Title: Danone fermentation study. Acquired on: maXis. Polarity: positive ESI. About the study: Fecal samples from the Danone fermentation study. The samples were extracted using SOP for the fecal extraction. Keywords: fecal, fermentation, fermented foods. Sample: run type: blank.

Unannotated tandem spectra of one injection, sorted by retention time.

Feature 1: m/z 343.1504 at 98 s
105.0348 24
106.0376 3
149.0648 4
155.0740 2
162.9146 3
163.0461 5
163.0756 100
163.1795 3
164.0818 16
181.0486 4
237.1151 3
244.0873 3
299.0249 3
319.0625 4
319.1035 2
325.0943 5
331.2167 3
341.1143 4

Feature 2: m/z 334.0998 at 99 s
106.0391 5
149.0286 3
149.0598 100
150.0599 4
151.0685 5
151.0916 2
163.0745 3
178.9766 2
191.0373 3
263.9202 3
267.0479 3
283.0323 2
283.1321 2
284.9443 2
308.8526 3
316.1281 3
323.9742 4
334.0972 15

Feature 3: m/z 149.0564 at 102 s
105.0334 22
106.0358 1
123.9923 2
149.0594 100

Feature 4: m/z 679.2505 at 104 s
193.0855 4
285.7857 3
337.0146 5
337.1049 80
338.1060 9
365.1367 100
366.1416 24
367.1364 4
381.0488 4
392.0304 4
414.8394 3
420.8755 4
472.9036 4
490.8771 4
517.4141 5
539.9846 3
541.2584 3
612.5781 3

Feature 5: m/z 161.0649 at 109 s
97.9960 5
105.0373 9
113.0426 11
126.0422 6
129.0056 6
138.0431 8
139.0371 8
143.0130 5
143.0716 10
150.9817 5
151.0351 7
161.0668 100

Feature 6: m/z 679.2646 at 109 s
97.0302 4
236.1736 4
266.1925 3
283.1938 3
292.9220 2
312.7907 3
337.1063 63
338.1089 14
351.0365 2
364.6814 3
365.1356 100
366.1371 31
367.1447 5
413.0536 3
511.0974 3
513.1440 3
518.0324 3
584.9929 3

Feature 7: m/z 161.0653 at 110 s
100.9922 10
115.9764 8
119.0824 6
127.0373 9
135.0462 10
139.0522 10
143.0670 6
145.0160 18
148.0606 8
155.0204 7
158.0531 10
161.0658 100

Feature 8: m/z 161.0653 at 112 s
84.9594 9
97.9685 6
105.0338 10
105.9348 5
126.0453 8
132.0608 6
138.0439 5
139.0518 18
150.0712 12
156.9754 5
158.9406 6
161.0652 100

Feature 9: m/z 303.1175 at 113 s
109.1003 4
119.0293 4
122.0330 4
137.0598 100
138.0633 11
151.0623 4
152.0576 4
179.0018 5
181.0468 5
191.0728 4
195.1815 7
210.1225 4
221.0792 5
255.0736 4
268.1599 4
274.9606 4
276.0476 4
284.1765 4

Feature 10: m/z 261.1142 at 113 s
86.0585 5
105.0313 10
123.0831 5
136.9296 5
151.1442 6
170.9605 6
177.0029 4
201.9591 7
204.9007 6
206.1308 4
207.0180 5
219.0731 6
219.9444 10
221.1169 8
225.1098 7
229.0452 4
241.0674 8
261.1114 100

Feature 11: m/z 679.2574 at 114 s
147.0831 2
323.0044 2
337.0585 3
337.1053 61
338.1037 19
339.1187 4
365.0916 7
365.1343 100
365.3380 2
366.1390 33
367.1479 3
368.1470 3
395.9698 2
462.1080 2
492.0370 3
519.0839 2
526.0065 3
556.0043 2

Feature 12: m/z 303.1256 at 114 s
106.1379 4
122.0378 12
129.0553 4
137.0608 100
137.1688 5
138.0602 9
149.0616 4
163.0748 6
192.0317 5
203.0267 5
235.0588 4
254.8904 4
257.0437 4
261.0118 5
275.0884 6
282.8361 5
301.1303 4
303.1278 5

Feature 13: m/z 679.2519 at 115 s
179.0245 2
304.1057 2
333.1335 2
337.1040 62
338.1092 7
340.1102 2
345.0548 2
365.0280 2
365.1354 100
366.1397 25
367.1481 6
441.9531 2
469.1462 2
494.4821 2
509.9904 2
516.9476 2
552.0274 2
575.1194 2

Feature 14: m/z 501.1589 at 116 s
137.0455 13
149.0589 12
169.0485 11
172.0657 9
181.0620 9
183.0756 9
250.8403 8
339.7693 10
347.9835 11
368.9989 9
371.0878 8
377.0893 9
382.9575 13
485.7703 8
486.3253 10
491.8822 10
499.1519 30
501.1584 100

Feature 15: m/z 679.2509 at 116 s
180.1003 2
204.0888 2
219.0978 2
266.0034 2
285.9655 2
337.0722 7
337.1075 50
338.1058 10
339.1019 2
365.0756 3
365.1363 100
366.0874 3
366.1409 21
367.1420 4
374.8920 2
391.0867 2
396.4777 2
578.9271 2

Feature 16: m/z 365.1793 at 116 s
181.0523 11
202.0697 15
207.1257 12
250.9176 14
261.0663 18
268.0226 12
271.0878 12
272.0774 13
276.0980 15
287.0841 16
311.0696 16
316.0768 11
317.1051 17
319.1967 11
340.8952 11
344.3526 12
347.1637 34
365.1786 100

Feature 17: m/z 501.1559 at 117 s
137.0603 5
203.0260 7
214.9217 6
215.0251 5
243.0903 5
270.1248 6
306.0246 5
325.9240 8
337.0216 8
345.1367 12
348.1026 5
373.4252 10
380.8448 7
463.0145 5
472.1521 8
498.1297 6
499.1383 14
501.1615 100

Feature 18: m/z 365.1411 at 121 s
127.0439 2
139.0459 2
163.0745 2
167.0721 11
178.9781 2
187.0955 2
254.1401 2
257.0655 2
282.0789 1
293.1075 2
334.0033 2
338.8452 2
341.8900 2
347.1206 2
347.1666 6
347.1954 2
363.1624 3
365.1364 100

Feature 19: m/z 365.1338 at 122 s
85.1029 1
127.0369 2
167.0698 13
173.0945 1
185.0205 2
201.0498 1
217.0801 1
230.0352 2
243.1013 1
285.0767 2
317.1053 1
333.1373 1
339.2159 1
347.1642 5
353.1098 1
362.1122 1
363.2056 1
365.1360 100

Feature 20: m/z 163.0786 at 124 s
75.0192 9
77.0422 7
77.0852 7
102.9436 5
105.0344 98
106.0375 6
121.0606 8
124.0662 10
131.0315 6
136.0835 11
139.9821 6
149.0237 9
151.0662 6
151.9726 15
163.0761 100

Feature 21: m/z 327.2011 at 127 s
89.0586 90
90.0652 6
107.0537 7
133.0850 76
134.0878 10
173.0081 8
177.0842 10
177.1147 30
182.0431 9
218.9975 6
221.1389 8
237.0256 6
239.1458 12
282.9662 10
293.9889 8
305.1245 11
325.2946 6
327.2042 100

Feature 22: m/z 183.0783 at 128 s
97.9700 8
116.9302 6
117.9727 5
118.9111 8
127.9743 5
129.9764 4
139.0469 12
141.9347 5
141.9562 19
146.0253 5
147.1097 4
155.0990 5
159.9675 14
161.0637 15
166.0253 5
175.0309 5
177.9776 5
183.0784 100

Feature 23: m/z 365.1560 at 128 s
122.0340 13
128.0791 11
174.8987 13
175.0739 11
201.0493 10
212.0648 12
233.9314 11
241.9016 12
247.0316 12
285.1798 10
305.1518 13
306.1638 10
311.9897 11
321.1252 17
321.1846 11
347.1745 12
362.4158 17
363.1627 100

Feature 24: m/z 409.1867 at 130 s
97.0634 28
209.1248 30
251.1102 30
271.1031 43
285.0684 29
291.1296 49
334.0977 32
343.8492 43
366.9337 30
371.0803 31
372.0357 34
381.9016 30
382.0666 31
391.1957 91
392.2134 44
393.2012 31
406.6878 32
407.1903 100

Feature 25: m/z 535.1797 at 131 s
227.0909 15
233.1077 11
243.0507 7
289.1277 7
311.2504 7
313.0782 7
315.0535 9
327.0880 8
337.1053 16
338.1194 9
343.1318 9
365.0563 9
373.1241 9
387.0905 9
415.1281 8
480.4952 11
520.1737 10
535.1794 100

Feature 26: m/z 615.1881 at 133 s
301.0733 12
302.0766 2
313.9221 1
337.0146 1
337.1039 100
338.1067 20
339.1039 1

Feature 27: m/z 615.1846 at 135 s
145.0482 1
188.0832 1
262.9617 1
279.0901 2
301.0720 11
302.0768 2
337.1053 100
338.0533 1
338.1089 23
339.1099 6
354.0807 1
394.1329 1
500.6031 1
505.5811 2
510.0981 1
511.9335 1
513.5339 1
585.2293 1

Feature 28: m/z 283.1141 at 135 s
84.9604 10
92.0460 9
97.1051 9
108.0575 10
124.0890 11
162.0048 10
163.0793 11
163.1467 11
195.0271 11
213.0771 11
227.0566 11
259.0256 9
261.0737 16
265.1132 11
265.1349 13
281.0890 46
281.1363 28
283.1141 100

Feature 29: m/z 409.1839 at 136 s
145.0468 9
151.9844 12
158.9963 8
181.0829 10
200.9081 8
206.2125 16
219.1049 7
300.0634 9
316.1125 13
355.0817 7
359.1113 11
359.9281 10
365.0254 8
381.1154 8
391.1962 10
407.1156 8
407.1944 20
409.1851 100

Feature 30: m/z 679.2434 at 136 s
227.0899 2
228.9285 2
243.1024 4
291.9827 1
299.8064 2
306.7798 2
336.8888 2
336.9986 2
337.0403 2
337.1043 48
338.1102 12
364.7827 3
365.1345 100
366.1381 24
367.1404 3
564.0770 2
619.0676 2
641.0157 2

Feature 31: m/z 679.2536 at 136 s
99.0796 2
150.0654 2
197.1222 2
257.0123 2
337.1037 47
338.1059 10
339.0991 4
365.0887 5
365.1359 100
366.1400 20
367.1516 3
367.1696 3
474.9014 2
487.5285 2
578.9603 2
579.1832 2
584.9672 2
633.7261 3

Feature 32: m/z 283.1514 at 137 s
105.0332 11
111.1177 8
123.0745 8
127.1119 8
139.1475 9
170.0356 7
173.0385 8
176.0094 7
185.0448 9
197.0134 7
200.0074 7
229.1216 7
243.0214 11
247.0559 8
256.7433 7
263.2384 13
265.1372 19
283.1515 100

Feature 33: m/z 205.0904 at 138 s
83.0480 4
93.0779 6
105.0330 14
123.0815 6
139.0474 10
150.0367 4
150.9931 5
153.0642 6
159.0346 5
161.0601 7
163.0286 11
183.0789 32
185.0832 8
187.0979 5
197.0268 5
198.0568 5
203.0353 7
205.0926 100

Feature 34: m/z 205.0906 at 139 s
95.0490 14
98.9845 9
105.0317 16
138.9469 7
139.0496 8
139.1852 5
140.0068 9
140.9239 6
161.0636 25
163.0296 7
183.0744 7
187.0871 7
205.0916 100

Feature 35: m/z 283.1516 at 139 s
85.1006 7
97.0990 6
105.0413 7
105.0718 5
123.0784 6
143.0867 7
150.0624 5
195.0598 8
195.9618 6
200.7912 5
215.0274 9
235.9995 7
239.0216 6
250.0171 10
265.1145 11
268.0786 10
281.1348 7
283.1535 100

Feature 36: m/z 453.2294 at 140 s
179.0005 5
197.1136 4
202.0104 4
210.1344 5
257.8910 4
268.0789 7
283.0325 5
348.1111 5
369.8593 7
379.1514 5
393.0168 5
409.1706 11
411.1302 6
414.1802 4
435.2185 36
436.2146 6
451.1989 5
453.2297 100

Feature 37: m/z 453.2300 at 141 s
173.0153 5
195.0555 8
211.0944 5
257.1273 5
280.9482 5
283.1549 5
293.0060 5
300.9926 9
321.9852 11
340.0869 5
360.0866 5
372.9607 5
419.0894 7
421.0726 5
435.2235 25
436.2273 12
451.2240 22
453.2303 100

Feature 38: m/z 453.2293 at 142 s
173.0382 8
233.0734 7
241.1002 8
273.0643 8
287.0196 8
328.2570 8
333.6980 8
334.1031 10
349.1182 12
377.0149 7
379.9402 8
430.0850 7
434.5189 8
435.1838 8
435.2272 16
451.1778 10
451.2126 63
453.2297 100

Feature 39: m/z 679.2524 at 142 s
169.0977 2
260.8058 2
309.0988 2
337.0200 3
337.1029 46
338.1084 17
365.0836 4
365.1359 100
366.1376 20
367.1399 2
500.9486 2
528.3115 2
533.1132 2
554.1658 2
555.0892 2
558.2630 2
572.4263 2
612.5164 3

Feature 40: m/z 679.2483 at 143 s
151.0320 1
197.0195 2
229.0312 2
243.1026 3
287.1498 1
333.0884 2
337.1034 48
338.1084 11
365.1350 100
365.7838 2
366.1364 14
367.1426 3
400.9784 2
472.9826 2
500.9747 2
551.9419 2
567.5557 1
677.2139 2

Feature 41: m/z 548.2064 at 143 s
233.0779 9
236.0973 5
257.0031 3
277.1831 4
285.0705 4
294.0779 3
294.9221 3
337.1057 100
338.1013 20
342.0475 4
365.1335 8
376.4547 4
407.1283 3
411.9667 3
431.1151 4
492.8591 4
527.0039 4
532.0084 5

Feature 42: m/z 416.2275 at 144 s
95.0852 8
105.0329 13
115.0379 7
149.0587 12
159.0574 9
198.0691 10
201.0898 9
216.1225 100
240.0493 8
265.1138 8
286.9855 9
327.0780 10
338.1737 8
351.2163 8
365.0940 8
369.0453 9
380.0447 9
404.0862 8

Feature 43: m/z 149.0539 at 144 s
95.0477 6
105.0339 100
106.0388 5
129.0242 6
129.0402 7

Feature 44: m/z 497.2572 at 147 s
105.0352 6
137.0600 13
146.9940 8
163.0292 6
167.0688 9
197.0463 7
231.0787 7
233.0702 11
251.0826 8
271.0887 9
321.1239 6
337.1081 14
348.1326 6
408.2592 7
437.8872 6
453.2013 15
479.2477 35
497.2563 100

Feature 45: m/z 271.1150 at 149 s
119.0822 6
138.9832 6
139.9975 7
165.9678 6
174.9922 10
211.0040 9
211.0793 6
217.1288 7
229.0092 12
235.1272 7
247.0248 48
248.0386 8
249.0276 6
249.0592 12
255.1266 9
265.0402 16
267.0433 20
271.1154 100

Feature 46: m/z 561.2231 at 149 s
193.0368 2
195.0323 4
213.0445 15
217.0887 3
231.0541 37
232.0575 3
249.0640 38
250.0694 3
293.0807 2
337.1030 4
371.0910 2
387.1331 100
388.1372 18
389.1447 2
405.1383 5
406.1538 1
527.1557 5
528.1397 2

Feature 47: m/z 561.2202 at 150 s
167.0717 10
195.0339 5
211.0621 3
213.0424 27
214.0468 3
231.0527 40
232.0729 4
249.0642 41
251.1315 3
267.0654 3
337.1097 8
385.1586 5
387.0543 4
387.1311 100
388.1346 13
389.1348 3
405.1398 7
527.1505 6

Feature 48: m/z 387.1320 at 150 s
141.0638 7
143.0699 6
169.0550 8
170.0826 7
195.0366 23
195.9299 7
213.0422 27
231.0522 63
232.0568 8
233.1236 8
249.0100 10
249.0657 53
250.0521 13
269.0930 7
271.1041 6
329.1415 7
385.2221 8
387.1338 100

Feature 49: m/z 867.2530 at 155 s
156.0110 29
157.0122 4
158.0062 2
171.9999 2
237.1097 2
249.1118 17
267.1213 6
284.0060 1
285.0197 100
286.0223 13
286.9641 1
287.0177 34
288.0228 5
495.1558 2
511.1745 2
549.1874 1
603.2249 2
605.2187 2

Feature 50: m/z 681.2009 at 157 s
145.8388 2
219.0980 2
237.1263 3
244.1126 3
256.3022 2
277.0446 2
279.1232 2
337.1050 72
338.1135 12
339.1173 2
339.1786 2
365.1364 100
366.1383 25
367.2056 3
433.0493 3
511.1653 3
519.1523 3
681.1993 10

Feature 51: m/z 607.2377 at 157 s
151.0450 3
160.9876 4
167.0593 3
215.0232 4
261.1033 3
267.1543 5
293.1285 3
323.1397 3
337.1062 12
346.8431 3
351.1806 5
365.1339 24
366.1324 4
462.0120 4
590.1996 5
605.2214 100
605.3081 3
607.2388 17

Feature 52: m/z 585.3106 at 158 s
174.9749 7
181.0507 7
216.1155 7
242.0854 8
249.1141 19
337.1050 19
338.1094 13
348.1055 7
361.1012 8
421.1697 8
453.1598 8
466.1270 9
482.7094 13
487.1333 7
520.9686 8
567.3081 30
583.1710 7
585.3049 100

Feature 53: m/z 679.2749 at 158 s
270.9150 2
279.9280 2
296.0834 2
305.9701 2
323.0254 2
337.1052 44
338.1074 9
365.1348 100
366.1404 22
367.1359 4
369.2472 2
381.1985 2
399.1195 2
537.2222 2
550.3847 2
558.6260 2
620.4048 2
677.2251 2

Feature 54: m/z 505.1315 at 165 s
123.0475 9
133.0840 8
137.0917 7
181.0502 26
182.0535 9
200.0635 9
221.0430 7
233.0798 13
287.0925 9
307.1898 14
326.0806 10
351.1248 11
359.9547 9
403.1258 9
450.4947 8
502.0372 8
503.2235 14
505.1352 100

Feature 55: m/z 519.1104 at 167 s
109.0292 10
151.0288 9
175.0162 9
197.0856 11
229.0247 12
243.0513 10
313.0978 14
350.9807 9
351.0272 9
353.1519 10
376.0968 11
425.1310 9
433.1693 10
501.0988 18
504.3060 10
507.9874 9
516.1776 14
519.1044 100

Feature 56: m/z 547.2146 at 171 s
137.0605 6
233.0742 8
252.0908 4
259.1228 4
267.0508 5
267.1525 14
285.1258 15
287.1050 4
307.1548 5
319.1120 11
337.1049 100
338.1048 29
417.4106 4
439.1478 6
535.2802 4
545.2039 5
545.2684 11
547.2094 50

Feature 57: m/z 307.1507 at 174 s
119.0275 4
121.0880 3
131.0052 4
136.9546 3
139.0780 4
159.1069 4
161.0439 4
163.1067 4
183.0769 3
185.0618 3
218.1190 7
244.0821 4
249.1119 3
257.0922 3
279.7238 3
299.1095 3
305.1305 8
307.1491 100

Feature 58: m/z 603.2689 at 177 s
171.0323 1
209.0502 4
227.0590 17
228.0626 2
245.0696 33
246.0738 4
263.0799 42
264.0841 4
267.0737 1
281.0883 3
415.1632 100
416.1674 20
417.1682 3
433.1729 5

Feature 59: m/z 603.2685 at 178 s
209.0495 5
227.0592 14
228.0610 2
245.0698 35
246.0748 3
263.0800 42
264.0817 3
281.0891 2
415.1637 100
416.1681 21
417.1662 4
419.1549 1
433.1727 4
434.1776 1

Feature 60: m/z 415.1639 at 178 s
144.9033 2
149.0621 4
150.0597 3
153.0231 4
171.0336 6
183.0314 4
189.0417 2
191.0403 3
209.0487 10
227.0594 43
228.0652 5
245.0706 70
246.0734 16
263.0783 96
264.0865 8
281.0841 8
413.2639 3
415.1657 100

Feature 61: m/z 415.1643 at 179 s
143.0699 6
149.0574 7
154.9240 5
157.0227 5
189.0398 7
209.0461 17
215.0590 5
217.0869 7
222.1081 5
227.0598 27
245.0694 54
263.0425 7
263.0822 100
264.0862 8
319.1320 8
394.0691 5
413.2415 5
415.1652 88

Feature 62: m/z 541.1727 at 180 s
166.9775 8
181.0533 12
209.0463 13
227.0585 22
245.0723 31
263.0789 31
307.1471 9
320.0878 8
351.1816 8
371.0840 8
372.0975 9
507.4949 8
523.2675 9
538.2605 12
538.3137 9
539.2170 8
539.2913 10
541.1790 100

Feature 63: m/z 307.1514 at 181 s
85.0634 4
103.0405 3
145.0929 4
153.0929 3
192.0338 4
193.1409 3
204.0932 3
222.1046 3
237.0648 3
262.0828 3
262.7663 3
263.0814 4
288.1584 3
294.1151 4
295.0712 2
296.0738 3
305.1728 2
307.1493 100

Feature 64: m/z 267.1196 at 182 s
125.0589 10
129.0559 8
149.0971 17
189.1312 11
209.1188 38
219.1089 9
223.1319 7
227.0601 14
231.1386 19
236.9634 7
245.0694 12
249.1144 53
249.1505 48
250.1191 9
250.1505 12
263.0787 8
265.1431 14
267.1233 100

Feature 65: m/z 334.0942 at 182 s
86.0749 3
123.0429 4
149.0609 100
150.0657 22
160.9926 5
175.1496 5
187.1109 3
205.0187 4
216.0315 3
243.0902 4
245.0775 4
247.0457 5
263.0849 3
271.1619 4
289.0761 3
317.1847 3
324.1484 4
334.0970 9

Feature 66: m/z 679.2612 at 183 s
181.0499 3
221.0071 2
337.1060 74
338.1071 12
339.1096 2
341.1479 2
364.1002 3
365.1363 100
365.1952 4
365.8023 2
366.0443 3
366.0750 2
366.1371 23
366.2004 2
367.1229 5
509.0071 2
517.7505 2
571.0805 2

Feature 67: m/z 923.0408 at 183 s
185.9492 9
245.9381 11
247.9281 10
319.9305 12
320.9140 12
433.9439 11
451.9550 8
545.9543 8
565.9597 32
566.9598 17
657.9689 18
677.9756 67
678.9678 11
683.2125 9
789.8621 10
789.9920 100
790.9924 17
808.0111 11

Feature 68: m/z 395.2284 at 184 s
80.0573 9
89.0601 100
113.1156 9
133.0538 7
133.0853 51
144.0777 33
155.1030 11
166.0865 40
177.1100 31
179.0810 7
188.1041 32
210.1168 9
232.1299 17
237.0652 7
283.1808 8
326.8838 10
384.7441 9
393.1982 12

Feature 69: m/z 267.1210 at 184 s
99.0389 8
129.0746 10
131.0870 12
150.0862 17
154.9431 14
161.1008 10
162.0779 8
167.1021 8
168.1059 11
201.0530 8
208.1796 11
215.0274 15
243.0394 9
249.1096 16
249.1402 9
249.1668 17
250.0957 8
267.1196 100

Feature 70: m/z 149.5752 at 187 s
77.0313 3
82.0434 7
105.0331 100
106.0375 16
116.9690 5
132.0009 3
145.0773 5

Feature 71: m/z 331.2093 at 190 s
83.0485 3
105.0303 3
125.0583 3
136.1129 3
149.0262 3
149.0601 100
150.0635 13
166.0598 4
181.0314 4
181.0540 5
227.0938 3
250.9940 3
279.2001 3
286.0685 4
312.1999 3
329.1281 4
329.1903 11
331.2103 97

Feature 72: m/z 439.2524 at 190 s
87.0458 10
89.0614 14
133.0860 6
144.0761 15
161.1283 6
177.1111 7
187.1125 7
188.1063 5
232.1345 6
233.0793 100
234.0834 8
283.0307 8
334.1014 8
347.0203 7
365.0306 6
397.1224 5
417.4835 6
437.2237 8

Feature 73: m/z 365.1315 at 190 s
87.0445 1
99.0429 1
105.0343 2
137.0612 1
151.0340 3
189.0225 2
199.0614 1
217.1621 2
243.0928 1
334.0800 3
336.0527 2
340.9159 1
347.1521 2
347.2022 2
347.9041 1
349.1774 1
363.1373 2
365.1360 100

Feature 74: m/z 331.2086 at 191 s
105.0350 3
149.0209 4
149.0592 100
158.0797 3
161.9883 2
177.0618 3
177.1622 3
205.0770 3
210.1005 3
219.1288 3
225.9940 2
233.0695 3
237.0306 3
270.0196 3
270.1012 3
284.1283 4
329.1491 3
331.2106 83
